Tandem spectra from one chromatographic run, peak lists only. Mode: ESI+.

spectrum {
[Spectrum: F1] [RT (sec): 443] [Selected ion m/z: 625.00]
m/z	relative abundance
84.960	176
201.047	157
207.067	85
222.128	83
250.161	96
262.160	73
265.107	130
268.206	70
279.094	165
280.207	108
282.223	68
286.253	244
294.224	64
298.253	182
300.269	107
333.204	65
357.205	85
503.247	70
505.335	904
506.338	217
511.157	1000
512.162	246
}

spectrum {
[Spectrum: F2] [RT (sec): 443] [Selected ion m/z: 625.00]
m/z	relative abundance
84.960	210
201.047	168
222.128	165
250.159	120
262.160	76
265.108	106
268.206	96
274.255	78
279.094	177
280.207	133
282.222	89
286.253	309
298.253	223
300.270	138
333.204	84
335.221	81
503.247	98
505.334	1000
506.338	242
511.158	745
512.162	182
543.146	96
}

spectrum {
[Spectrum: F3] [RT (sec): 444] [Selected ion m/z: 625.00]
m/z	relative abundance
84.960	257
201.047	207
207.066	95
222.128	253
250.159	125
265.107	110
268.206	128
279.094	201
280.206	143
282.223	98
286.253	285
294.222	93
298.253	241
300.269	156
333.204	92
335.219	91
503.249	130
505.335	1000
506.339	253
511.158	812
512.162	200
543.147	107
}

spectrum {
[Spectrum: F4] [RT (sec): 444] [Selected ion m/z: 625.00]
m/z	relative abundance
84.960	184
149.023	67
201.047	142
207.066	88
222.128	242
250.158	75
265.108	137
268.206	98
279.094	161
280.206	106
282.223	73
286.254	227
298.253	196
300.269	111
335.220	73
503.248	80
505.335	744
506.337	167
511.158	1000
512.161	237
543.147	67
549.360	68
}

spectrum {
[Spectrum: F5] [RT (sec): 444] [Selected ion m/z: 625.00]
m/z	relative abundance
84.960	103
149.023	65
189.055	54
201.047	92
207.066	73
222.128	160
265.108	126
268.206	52
279.094	107
280.206	62
286.254	148
298.252	111
300.268	75
353.230	65
355.082	61
471.164	52
505.334	397
506.338	82
511.157	1000
512.161	257
522.303	59
549.360	48
}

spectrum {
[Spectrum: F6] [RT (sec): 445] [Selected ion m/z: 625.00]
m/z	relative abundance
84.960	80
149.024	68
189.055	55
201.048	65
207.066	80
222.128	119
265.108	127
279.094	64
280.206	45
286.253	100
297.040	44
298.254	86
300.268	51
353.230	65
355.082	67
453.116	50
471.164	54
505.334	239
506.338	49
511.157	1000
512.161	256
522.305	51
}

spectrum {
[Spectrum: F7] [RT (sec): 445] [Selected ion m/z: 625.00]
m/z	relative abundance
84.960	64
149.024	65
189.055	49
201.047	60
207.066	74
222.129	87
265.108	111
279.094	63
286.254	81
297.041	48
298.253	64
300.269	47
353.230	62
355.081	63
453.117	46
471.166	57
505.335	161
506.338	38
511.158	1000
512.161	248
513.164	42
522.304	40
}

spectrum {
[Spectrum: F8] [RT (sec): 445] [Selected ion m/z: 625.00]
m/z	relative abundance
84.960	77
149.024	70
189.056	50
201.047	58
207.066	79
222.129	68
265.108	112
279.094	56
286.254	91
297.039	42
298.254	79
300.269	54
353.229	47
355.081	63
429.189	51
453.116	46
471.166	56
505.335	144
511.158	1000
512.162	254
513.163	46
549.361	40
}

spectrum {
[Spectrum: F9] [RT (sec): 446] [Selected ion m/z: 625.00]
m/z	relative abundance
84.960	89
149.024	80
189.055	42
201.047	72
207.066	72
222.127	48
265.108	115
279.094	75
286.253	108
297.040	45
298.253	84
300.268	58
355.082	62
402.385	55
413.181	43
429.189	90
471.166	55
505.335	140
511.158	1000
512.161	249
513.165	42
549.362	48
}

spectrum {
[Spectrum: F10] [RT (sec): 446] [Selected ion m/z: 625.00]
m/z	relative abundance
84.960	126
149.024	85
201.047	125
207.066	69
222.128	61
265.107	113
268.207	55
279.094	140
280.207	66
286.254	157
298.253	132
300.268	91
333.203	64
335.220	65
355.081	64
402.386	71
413.179	95
429.189	185
505.335	164
511.158	1000
512.161	235
549.361	70
}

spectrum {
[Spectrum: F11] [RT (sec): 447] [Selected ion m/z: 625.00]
m/z	relative abundance
84.960	256
91.055	109
149.024	133
201.047	268
252.176	121
265.108	103
279.094	259
280.207	154
286.253	338
298.253	307
300.270	192
317.137	120
333.204	154
335.220	129
353.231	200
413.179	246
429.189	630
430.193	145
505.335	259
511.158	1000
512.162	219
549.361	167
}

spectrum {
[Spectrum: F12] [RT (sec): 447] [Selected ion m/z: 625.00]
m/z	relative abundance
84.960	414
149.024	143
201.048	355
252.174	194
265.109	145
279.095	326
280.207	215
282.222	152
286.254	376
298.254	337
300.269	219
333.203	166
335.220	182
353.229	310
377.316	157
413.180	248
429.189	738
430.192	157
505.335	247
511.158	1000
512.161	210
549.361	190
}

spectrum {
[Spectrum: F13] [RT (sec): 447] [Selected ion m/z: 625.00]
m/z	relative abundance
84.960	343
201.048	370
222.129	144
252.176	273
265.110	143
279.094	362
280.207	190
282.222	138
286.253	338
288.269	155
298.254	346
300.270	248
333.203	162
335.221	175
353.229	385
377.317	167
413.179	142
429.189	559
505.334	188
511.158	1000
512.161	238
549.361	179
}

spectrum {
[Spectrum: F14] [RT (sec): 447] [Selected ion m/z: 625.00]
m/z	relative abundance
84.960	288
201.047	292
222.128	153
252.174	255
265.108	116
279.094	290
280.206	137
282.224	112
286.253	279
288.268	113
298.253	274
300.268	197
333.202	123
335.219	133
347.266	187
353.230	268
377.317	119
429.188	255
443.234	129
511.158	1000
512.161	225
549.360	132
}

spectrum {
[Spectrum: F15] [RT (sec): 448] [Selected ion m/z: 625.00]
m/z	relative abundance
84.960	273
201.047	204
207.066	102
208.170	172
222.128	157
252.175	251
265.109	120
279.094	226
280.207	116
286.254	231
288.268	108
298.254	225
300.269	183
333.205	110
335.219	131
347.268	396
353.229	150
421.256	103
429.189	123
443.231	141
511.158	1000
512.163	251
}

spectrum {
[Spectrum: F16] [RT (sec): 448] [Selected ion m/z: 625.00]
m/z	relative abundance
84.960	284
180.175	109
201.047	248
208.171	340
222.128	146
252.175	228
265.107	132
266.190	107
268.206	113
279.094	285
280.207	128
286.253	246
288.270	100
298.254	249
300.270	220
333.203	108
335.220	126
347.267	646
348.271	117
443.234	140
511.158	1000
512.161	240
}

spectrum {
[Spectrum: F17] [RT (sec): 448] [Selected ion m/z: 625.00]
m/z	relative abundance
84.960	315
180.176	161
201.046	255
208.170	456
222.128	180
252.175	217
266.191	124
268.207	129
279.094	294
280.207	138
282.222	129
286.253	258
294.221	119
298.254	265
300.269	258
335.219	148
347.267	938
348.270	184
373.142	141
443.233	137
511.158	1000
512.162	220
}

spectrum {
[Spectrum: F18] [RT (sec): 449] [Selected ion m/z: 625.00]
m/z	relative abundance
84.960	388
180.175	181
201.047	366
208.170	481
222.128	180
252.175	185
279.094	304
280.206	192
282.222	160
286.254	333
288.268	159
298.253	344
300.268	343
333.204	162
335.219	168
347.267	1000
348.271	219
358.127	154
373.144	188
511.158	840
512.161	210
547.274	204
}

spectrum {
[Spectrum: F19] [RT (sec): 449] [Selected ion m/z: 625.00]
m/z	relative abundance
84.960	539
201.047	547
208.170	512
222.128	218
252.175	203
266.191	201
279.094	559
280.207	327
282.223	248
286.253	433
288.269	212
298.254	478
300.269	520
333.204	220
335.219	249
347.268	1000
348.272	196
358.126	251
373.142	217
511.158	680
547.274	363
572.313	200
}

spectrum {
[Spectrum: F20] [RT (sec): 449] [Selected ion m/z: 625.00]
m/z	relative abundance
84.960	951
201.047	731
208.170	486
252.176	351
268.207	336
279.094	746
280.207	486
282.222	338
286.253	757
288.268	380
294.222	314
298.254	856
300.269	871
333.205	374
335.219	385
347.267	1000
355.163	359
358.127	398
397.186	372
511.158	604
547.274	557
593.386	353
}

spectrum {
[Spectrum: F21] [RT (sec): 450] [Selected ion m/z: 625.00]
m/z	relative abundance
84.960	1000
201.047	813
248.144	393
252.176	368
268.205	391
279.095	848
280.207	469
282.222	336
286.254	757
288.270	382
298.253	795
300.269	830
330.301	407
333.203	380
335.219	377
347.268	545
348.311	424
358.127	353
373.358	354
397.184	399
547.275	378
593.387	393
}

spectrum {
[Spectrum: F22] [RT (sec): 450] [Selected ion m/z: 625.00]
m/z	relative abundance
84.960	1000
91.055	333
179.118	346
201.047	839
248.143	383
252.176	424
266.191	317
268.206	425
279.094	858
280.206	469
282.223	407
286.254	724
288.269	367
298.254	804
300.269	923
330.301	485
333.202	352
335.220	355
348.312	518
373.357	541
397.186	435
593.386	395
}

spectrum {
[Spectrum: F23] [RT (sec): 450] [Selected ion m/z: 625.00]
m/z	relative abundance
84.960	1000
98.985	468
179.117	498
201.047	827
248.144	421
252.177	462
268.206	439
279.094	955
280.205	460
282.222	424
286.253	774
294.222	331
298.254	769
300.269	839
312.272	338
330.301	420
333.203	351
335.220	399
348.311	443
373.358	571
497.284	322
593.390	446
}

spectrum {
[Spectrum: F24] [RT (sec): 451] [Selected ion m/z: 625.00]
m/z	relative abundance
84.960	1000
91.055	278
98.985	352
179.118	506
201.047	799
248.144	338
252.175	350
268.205	461
279.094	873
280.206	426
282.223	311
286.254	675
294.223	298
296.238	271
298.253	628
300.269	800
312.268	300
333.205	387
335.221	380
373.359	425
497.282	291
593.387	312
}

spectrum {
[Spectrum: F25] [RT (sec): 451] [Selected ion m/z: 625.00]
m/z	relative abundance
84.960	1000
91.055	342
179.117	391
201.047	956
248.144	310
252.174	323
268.207	520
279.094	951
280.206	492
282.221	369
286.254	710
288.269	316
294.221	313
298.253	682
300.268	862
312.269	332
333.203	449
335.219	417
357.168	433
429.189	726
497.288	321
593.389	350
}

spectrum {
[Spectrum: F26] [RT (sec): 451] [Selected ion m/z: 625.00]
m/z	relative abundance
84.960	767
91.055	297
98.984	224
201.047	737
266.190	259
268.206	404
279.094	781
280.206	360
282.222	259
284.238	235
286.254	629
288.270	302
294.223	249
298.254	562
300.269	728
312.270	307
333.204	388
335.220	333
357.169	535
429.189	1000
497.286	208
503.318	259
}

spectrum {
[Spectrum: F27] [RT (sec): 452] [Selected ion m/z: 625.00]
m/z	relative abundance
84.960	604
91.055	194
201.047	468
266.191	188
268.207	282
279.094	476
280.207	278
282.222	221
284.238	147
286.254	415
288.269	173
294.224	203
298.254	428
300.270	623
312.269	207
333.203	334
335.220	268
357.168	517
397.185	190
429.189	1000
430.194	243
560.296	169
}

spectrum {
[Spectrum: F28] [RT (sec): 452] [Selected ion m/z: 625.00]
m/z	relative abundance
84.960	529
91.055	174
201.047	444
266.191	208
268.206	207
279.094	466
280.206	232
282.223	218
284.239	153
286.254	385
294.221	178
298.254	380
300.269	588
301.077	156
312.269	198
333.205	315
335.220	290
357.168	491
397.184	201
429.189	1000
430.193	221
503.319	160
}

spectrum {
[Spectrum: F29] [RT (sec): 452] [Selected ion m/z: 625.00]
m/z	relative abundance
84.960	615
91.055	215
201.047	507
266.191	182
268.206	240
279.094	607
280.207	287
282.222	234
286.253	452
288.269	195
294.221	182
298.253	396
300.270	653
312.270	235
333.203	330
335.220	449
357.169	439
397.185	262
399.200	193
429.188	1000
430.193	225
560.299	202
}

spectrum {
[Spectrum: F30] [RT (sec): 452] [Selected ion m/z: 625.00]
m/z	relative abundance
84.960	910
91.054	286
201.047	920
266.190	319
268.206	305
279.094	807
280.206	430
282.223	348
286.254	546
288.268	360
294.221	268
298.254	625
300.269	846
312.269	478
333.204	414
335.220	567
357.169	382
397.185	306
399.201	414
429.189	1000
463.280	335
591.300	256
}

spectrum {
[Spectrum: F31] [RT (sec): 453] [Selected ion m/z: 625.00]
m/z	relative abundance
58.065	121
77.040	122
81.069	127
84.960	1000
91.054	172
95.086	128
97.970	141
100.076	147
201.047	317
279.094	318
280.207	156
286.255	210
288.270	218
298.254	228
300.269	396
312.272	186
315.196	136
333.205	186
335.220	237
399.201	172
429.190	216
463.284	123
}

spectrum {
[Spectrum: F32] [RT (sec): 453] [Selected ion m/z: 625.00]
m/z	relative abundance
84.960	909
91.054	244
201.047	763
236.145	255
262.160	242
268.207	242
279.094	808
280.206	399
282.222	295
286.254	541
288.270	657
298.254	564
300.270	1000
312.269	517
315.197	268
333.205	487
335.220	490
399.200	690
429.189	276
435.030	309
463.283	295
591.298	331
}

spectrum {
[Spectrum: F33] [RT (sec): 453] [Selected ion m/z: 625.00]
m/z	relative abundance
84.960	802
201.047	715
236.145	264
262.160	230
268.206	245
279.095	747
280.207	363
282.223	354
286.254	543
288.269	631
294.221	222
298.254	472
300.269	956
312.269	457
317.135	314
333.204	388
335.220	371
339.121	313
399.200	1000
435.028	429
560.299	237
591.300	452
}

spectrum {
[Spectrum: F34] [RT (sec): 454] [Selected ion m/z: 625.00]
m/z	relative abundance
84.960	379
91.055	136
201.048	380
236.143	156
268.206	134
279.094	351
280.207	186
282.222	159
286.254	235
288.269	303
298.254	253
300.270	477
312.271	236
317.136	199
333.105	409
333.203	202
335.220	203
339.122	567
399.200	1000
400.203	156
435.029	193
591.299	219
}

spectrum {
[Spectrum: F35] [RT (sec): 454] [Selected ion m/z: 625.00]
m/z	relative abundance
84.960	271
201.047	229
236.144	117
279.094	247
280.206	122
282.221	88
286.254	143
288.269	162
298.255	160
300.270	302
312.269	120
317.133	124
327.144	95
333.105	602
333.204	142
335.220	121
339.122	862
340.125	102
399.200	1000
400.204	183
435.029	110
591.301	135
}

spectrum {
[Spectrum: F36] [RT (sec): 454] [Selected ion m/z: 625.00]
m/z	relative abundance
84.960	181
201.047	204
236.144	120
262.160	68
279.094	200
280.207	78
286.254	94
288.269	87
298.254	115
300.269	222
312.269	97
317.133	94
327.142	82
333.106	684
333.204	98
334.108	89
335.220	99
339.122	1000
340.125	120
355.097	82
399.200	930
400.203	168
}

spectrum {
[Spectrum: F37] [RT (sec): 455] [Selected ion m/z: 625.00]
m/z	relative abundance
84.960	147
91.055	59
201.047	160
236.145	131
279.094	158
280.207	68
286.254	85
295.132	67
298.254	90
300.269	193
312.269	79
317.132	73
327.143	64
333.105	679
333.203	79
334.109	87
335.221	63
339.122	1000
340.126	135
355.097	67
399.200	731
400.202	127
}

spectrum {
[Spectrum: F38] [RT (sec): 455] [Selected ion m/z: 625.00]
m/z	relative abundance
84.960	141
91.055	60
201.047	146
236.144	177
279.095	161
280.206	64
286.254	81
288.269	63
295.132	71
298.254	93
300.269	215
312.269	96
317.130	65
333.105	703
333.203	66
334.108	90
335.220	58
339.122	1000
340.125	134
355.096	67
399.200	581
400.203	106
}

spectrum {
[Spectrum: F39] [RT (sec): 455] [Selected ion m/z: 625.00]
m/z	relative abundance
84.960	145
91.055	65
201.047	168
221.120	77
236.144	240
279.093	182
280.207	67
286.254	76
288.269	66
295.132	96
298.254	90
300.269	270
312.269	115
317.129	67
333.105	672
333.204	79
334.108	75
339.122	1000
340.126	129
355.096	69
399.200	419
400.203	67
}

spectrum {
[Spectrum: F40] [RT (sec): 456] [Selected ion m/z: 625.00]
m/z	relative abundance
84.960	173
91.054	77
201.047	187
221.120	86
236.145	303
279.094	180
280.207	92
286.255	88
288.270	80
295.131	89
298.254	111
300.269	302
312.270	138
333.105	679
333.204	72
334.108	85
339.122	1000
340.126	116
353.184	72
399.199	255
409.185	85
437.195	101
}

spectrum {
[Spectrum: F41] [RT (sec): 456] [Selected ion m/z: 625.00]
m/z	relative abundance
84.960	233
91.055	111
145.102	153
201.047	245
221.119	103
236.143	388
279.094	255
280.206	109
286.254	126
288.270	106
295.130	100
298.253	134
300.268	381
312.270	204
333.105	694
333.203	120
339.122	1000
340.126	133
353.185	126
399.199	158
409.184	147
437.194	182
}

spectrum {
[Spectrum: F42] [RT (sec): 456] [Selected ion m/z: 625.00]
m/z	relative abundance
84.960	417
91.055	164
119.086	180
145.101	324
201.047	355
236.144	501
268.208	176
279.094	401
280.208	188
286.254	172
298.254	187
299.202	174
300.269	488
312.270	285
333.105	708
333.202	184
339.122	1000
353.185	181
379.246	176
393.224	161
409.184	294
437.194	316
}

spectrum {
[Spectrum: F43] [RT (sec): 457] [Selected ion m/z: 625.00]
m/z	relative abundance
84.960	618
91.054	268
119.086	264
145.102	763
201.047	631
236.144	568
268.207	280
279.094	634
280.206	294
286.253	259
298.254	349
299.201	458
300.270	726
312.270	439
333.105	684
333.205	307
339.122	1000
353.184	271
379.245	335
393.224	298
409.182	542
437.195	499
}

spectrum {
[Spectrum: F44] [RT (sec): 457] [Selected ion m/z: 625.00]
m/z	relative abundance
84.960	657
91.054	292
145.101	1000
201.046	644
236.144	373
268.206	294
279.094	644
280.207	277
298.254	326
299.201	700
300.269	698
312.269	466
333.105	342
333.205	303
335.219	321
339.121	565
351.209	287
379.245	326
393.223	398
397.185	364
409.183	579
437.194	331
}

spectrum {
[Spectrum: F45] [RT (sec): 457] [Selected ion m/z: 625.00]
m/z	relative abundance
84.960	566
91.055	269
145.102	1000
201.047	554
236.145	249
268.208	250
279.094	564
280.206	236
286.253	235
294.221	219
298.254	313
299.201	629
300.269	595
312.270	354
333.202	246
335.219	270
339.122	299
351.206	451
379.247	286
393.223	295
397.184	528
409.184	478
}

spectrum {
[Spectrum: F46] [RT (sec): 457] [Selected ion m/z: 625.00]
m/z	relative abundance
84.960	675
91.054	268
105.070	249
145.101	1000
201.047	658
268.206	274
279.094	708
280.207	290
282.224	288
286.254	241
288.269	240
298.254	328
299.201	662
300.269	682
312.269	409
333.205	260
335.219	477
351.206	886
379.246	248
393.222	313
397.185	890
409.184	455
}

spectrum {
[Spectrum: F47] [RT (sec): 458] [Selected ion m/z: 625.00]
m/z	relative abundance
84.960	633
91.055	287
145.101	682
201.047	608
266.191	282
268.206	233
279.094	594
286.255	243
288.270	256
294.222	242
298.254	279
299.201	403
300.269	647
312.269	402
314.286	248
333.204	231
335.221	492
351.206	1000
379.246	240
393.226	228
397.184	878
409.184	319
}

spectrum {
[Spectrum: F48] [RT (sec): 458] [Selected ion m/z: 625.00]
m/z	relative abundance
84.960	650
91.054	268
145.101	456
201.047	588
266.191	414
279.094	613
280.207	271
282.222	222
286.254	245
288.269	243
294.222	225
298.253	328
299.201	263
300.269	707
312.270	377
314.284	214
333.204	261
335.220	528
351.205	1000
379.246	318
397.184	917
604.325	214
}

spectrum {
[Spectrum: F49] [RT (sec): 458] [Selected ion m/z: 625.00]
m/z	relative abundance
84.960	744
91.055	341
105.070	256
145.101	368
201.047	663
266.191	789
279.094	834
280.206	329
282.223	291
286.254	262
288.270	328
294.224	278
298.254	359
300.270	889
312.270	461
333.203	305
335.219	604
351.205	1000
365.175	310
379.245	381
397.184	975
611.306	309
}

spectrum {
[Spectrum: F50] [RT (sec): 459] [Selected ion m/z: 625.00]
m/z	relative abundance
84.960	792
91.055	320
100.076	252
201.047	768
266.191	1000
268.206	244
279.094	822
280.206	318
282.223	282
286.254	241
288.269	293
294.222	287
298.255	350
300.269	866
312.269	455
333.203	305
335.219	546
351.205	723
365.171	316
379.246	309
397.185	759
611.304	324
}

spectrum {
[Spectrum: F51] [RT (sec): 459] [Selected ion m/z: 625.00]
m/z	relative abundance
84.960	693
91.055	241
201.047	632
266.191	1000
267.194	218
268.205	208
279.094	583
280.207	257
282.222	242
288.269	245
294.222	224
298.253	284
300.269	849
312.270	432
333.203	244
335.220	405
351.206	377
365.171	243
379.246	215
397.183	600
453.190	253
611.307	254
}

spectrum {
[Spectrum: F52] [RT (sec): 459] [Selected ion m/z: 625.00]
m/z	relative abundance
84.960	672
91.055	234
201.047	609
266.191	1000
267.195	198
268.207	260
279.094	627
280.207	280
282.222	233
286.254	209
288.269	249
294.222	213
298.253	287
300.269	928
312.269	399
333.204	296
335.219	310
351.205	268
357.205	209
365.174	277
397.184	671
453.189	413
}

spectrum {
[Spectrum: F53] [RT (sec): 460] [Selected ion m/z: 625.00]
m/z	relative abundance
84.960	753
91.054	275
201.046	651
266.191	1000
268.206	300
279.094	760
280.207	384
282.222	279
286.254	232
288.268	251
294.222	227
298.253	336
300.269	947
312.269	477
333.204	333
335.219	297
357.204	266
365.173	208
397.184	850
425.182	322
453.189	636
601.319	232
}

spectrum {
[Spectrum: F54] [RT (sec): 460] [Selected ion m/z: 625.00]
m/z	relative abundance
84.960	791
91.055	271
201.047	615
250.159	240
266.191	834
268.207	301
279.095	696
280.206	365
282.221	275
286.254	248
288.270	312
292.204	231
298.254	319
300.269	1000
312.269	473
333.205	326
335.220	341
357.204	232
379.244	246
397.184	928
425.178	518
453.189	623
}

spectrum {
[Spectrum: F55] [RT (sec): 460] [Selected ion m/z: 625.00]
m/z	relative abundance
84.960	735
91.054	232
201.047	689
250.159	282
266.190	622
268.207	349
279.094	705
280.206	295
282.222	253
288.270	294
294.222	224
298.254	321
300.269	908
312.269	448
333.205	342
335.220	295
379.244	345
397.184	1000
425.180	713
453.189	452
481.291	271
601.318	216
}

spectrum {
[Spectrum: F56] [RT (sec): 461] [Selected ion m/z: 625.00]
m/z	relative abundance
84.960	701
91.055	255
201.047	583
250.159	300
266.191	478
268.206	346
279.095	696
280.206	302
286.254	218
288.270	252
294.222	261
298.254	336
300.270	710
312.270	396
314.284	216
333.205	281
335.218	286
379.246	493
397.184	1000
425.179	770
453.191	242
481.292	458
}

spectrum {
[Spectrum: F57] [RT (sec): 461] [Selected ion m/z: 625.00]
m/z	relative abundance
84.960	646
201.047	548
250.160	311
266.191	354
268.206	297
279.094	580
280.205	230
282.222	217
288.269	224
294.222	237
298.254	272
300.269	621
312.269	345
329.137	558
333.204	234
335.219	267
372.243	322
379.245	480
397.185	1000
425.179	619
481.292	528
515.228	208
}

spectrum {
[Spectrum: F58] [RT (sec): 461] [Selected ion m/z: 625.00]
m/z	relative abundance
84.960	277
91.054	106
105.034	171
201.046	233
250.160	137
266.191	169
268.207	148
279.094	304
280.207	116
288.269	124
298.255	131
300.270	321
312.269	166
329.137	1000
330.141	202
335.221	121
372.243	396
379.246	252
397.184	483
409.184	131
425.179	220
481.294	283
}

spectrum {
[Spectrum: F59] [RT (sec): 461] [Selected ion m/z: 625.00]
m/z	relative abundance
77.039	52
84.960	103
91.054	44
105.034	193
201.047	93
266.190	55
268.207	43
279.094	94
294.221	40
298.254	39
300.270	107
312.270	49
329.137	1000
330.140	182
372.244	223
373.247	61
379.245	83
397.184	143
399.199	51
409.185	65
425.181	44
481.292	74
}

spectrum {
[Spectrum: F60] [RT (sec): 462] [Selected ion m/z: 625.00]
m/z	relative abundance
77.039	50
84.960	41
91.055	27
105.034	194
128.062	29
141.070	34
153.071	25
154.078	30
169.101	36
173.058	26
201.048	38
279.094	38
300.270	43
329.137	1000
329.320	33
330.140	186
372.244	116
373.246	29
379.246	29
397.184	52
399.197	27
409.185	28
}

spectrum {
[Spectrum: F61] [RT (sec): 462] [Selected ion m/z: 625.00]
m/z	relative abundance
77.039	54
84.960	26
91.055	25
105.034	239
115.055	25
128.062	39
141.070	44
143.086	26
152.063	25
153.070	30
154.077	42
169.102	47
173.058	37
201.047	25
215.108	31
279.094	24
300.270	31
329.137	1000
329.320	41
330.140	223
331.143	29
372.244	74
}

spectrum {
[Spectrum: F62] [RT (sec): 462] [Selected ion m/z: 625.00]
m/z	relative abundance
77.039	75
91.055	29
105.034	298
115.055	31
128.062	49
129.070	30
137.060	24
141.070	67
143.086	30
152.062	30
153.070	42
154.078	58
169.102	61
171.117	27
173.058	45
197.097	28
215.107	42
300.269	22
329.137	1000
330.140	217
331.147	31
372.244	45
}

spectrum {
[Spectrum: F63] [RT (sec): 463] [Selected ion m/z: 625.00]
m/z	relative abundance
77.039	85
91.055	31
105.034	351
115.055	37
128.062	61
129.070	36
137.060	30
141.070	77
143.086	36
152.062	40
153.070	53
154.078	74
169.102	73
171.117	29
173.058	57
197.097	31
215.107	46
329.138	1000
329.320	57
330.140	288
331.142	33
391.107	27
}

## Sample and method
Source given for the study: cover crops
Study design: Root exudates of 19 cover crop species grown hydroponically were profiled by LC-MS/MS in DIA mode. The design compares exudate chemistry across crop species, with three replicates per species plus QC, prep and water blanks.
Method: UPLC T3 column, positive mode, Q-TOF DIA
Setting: hydroponic
Material: root exudate
Study: CoverCrop RootExudates LCMS/MS DIA
Tags: cover crops, root exudates
